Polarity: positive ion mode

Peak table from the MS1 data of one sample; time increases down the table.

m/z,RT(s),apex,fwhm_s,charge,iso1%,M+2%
551.309,139,5.0e3,2,2,70,-
569.067,139,5.0e3,2,2,84,-
734.738,139,2.6e3,2,3,113,-
334.138,139,3.8e3,2,-,-,-
348.174,139,3.1e3,3,-,-,-
448.239,139,2.6e3,2,-,-,-
243.184,140,2.1e4,2,2,28,-
227.078,140,1.6e4,2,-,-,-
229.155,140,1.1e4,3,-,-,-
373.000,140,6.3e3,2,-,-,-
447.131,140,5.3e3,2,-,-,-
391.014,140,2.7e3,2,1,30,-
115.055,140,2.1e4,2,-,-,-
289.049,140,1.9e4,2,-,-,-
130.065,140,1.4e4,2,1,14,-
142.065,140,1.4e4,2,-,-,-
306.039,140,9.8e3,2,-,-,-
243.044,140,8.9e3,2,-,-,-
145.084,140,8.9e3,2,-,-,-
341.013,140,4.7e3,2,-,-,-
91.054,140,4.5e3,2,-,-,-
178.135,140,4.3e3,2,-,-,-
302.078,140,4.3e3,2,-,-,-
290.057,140,3.2e3,3,-,-,-
193.521,140,2.8e3,2,-,-,-
261.143,141,8.4e3,2,-,-,-
160.076,141,5.9e3,2,-,-,-
236.073,141,6.2e3,4,-,-,-
416.252,141,4.5e3,2,-,-,-
298.042,142,6.0e3,41,1,15,-
734.301,142,4.4e3,2,1,31,-
577.262,143,8.8e3,2,1,32,-
441.331,143,7.2e3,2,-,-,-
386.631,143,4.9e3,2,-,-,-
558.278,143,4.0e3,2,3,73,-
410.234,143,2.7e3,3,-,-,-
221.169,143,6.7e3,2,-,-,-
718.045,143,5.0e3,2,3,99,-
114.092,143,2.9e3,3,-,-,-
376.171,143,2.8e3,3,-,-,-
177.951,143,5.5e3,2,-,-,-
718.039,143,3.7e3,3,3,136,-
220.023,143,2.7e3,7,-,-,-
282.907,143,2.7e3,3,-,-,-
682.042,143,4.6e3,2,3,124,-
480.778,144,3.1e3,2,2,53,-
692.042,144,1.1e4,3,3,110,-
459.241,144,7.0e3,2,2,45,-
456.238,144,4.3e3,2,2,45,-
438.259,144,4.2e3,2,-,-,-
304.496,144,3.7e3,1,-,-,-
529.026,144,3.0e3,2,-,-,-
448.749,144,4.7e3,3,-,-,-
590.308,144,2.9e3,3,-,-,-
129.979,145,4.4e3,234,-,-,-
186.035,145,2.8e3,75,-,-,-
272.933,145,7.4e3,11,-,-,-
390.187,145,6.1e3,2,-,-,-
261.143,145,2.0e4,2,-,-,-
89.507,145,3.6e3,145,-,-,-
676.339,145,3.0e3,2,-,-,-
384.770,145,2.9e3,2,2,58,-
132.101,145,2.8e3,3,-,-,-
207.148,146,4.3e3,2,-,-,-
718.301,146,3.6e3,2,-,-,-
362.193,146,3.6e3,1,-,-,-
378.631,146,3.4e3,2,-,-,-
283.175,146,1.8e4,2,1,14,-
321.131,146,3.4e3,2,-,-,-
176.558,147,4.5e3,3,-,-,-
573.033,147,2.9e3,2,2,80,-
220.132,147,4.1e3,2,-,-,-
316.212,147,1.7e4,2,1,14,-
256.958,148,2.8e3,2,-,-,-
627.322,148,2.8e3,2,-,-,-
236.073,148,5.6e3,6,-,-,-
626.653,148,5.1e3,2,-,-,-
257.975,149,5.9e3,8,-,-,-
301.119,149,5.2e3,3,1,19,-
333.878,149,6.9e3,3,3,61,-
278.027,149,3.0e3,9,-,-,-
126.995,149,4.7e3,2,-,-,-
500.315,149,3.5e3,2,-,-,-
415.256,149,3.4e3,3,-,-,-
384.774,149,1.1e4,2,2,42,-
424.898,149,5.3e3,2,3,58,-
177.953,150,5.9e3,64,-,-,-
241.979,150,3.1e3,3,-,-,-
176.554,150,5.3e3,211,-,-,-
218.974,150,4.8e3,22,-,-,-
222.150,150,4.3e3,2,-,-,-
282.907,150,3.0e3,4,-,-,-
438.916,151,5.8e3,2,1,13,-
269.126,151,4.3e3,2,-,-,-
198.940,151,1.9e4,1,-,-,-
318.879,151,1.5e4,2,-,-,-
88.022,151,1.3e4,1,-,-,-
231.908,151,1.1e4,28,-,-,-
120.080,151,9.9e3,1,-,-,-
100.111,151,8.6e3,2,-,-,-
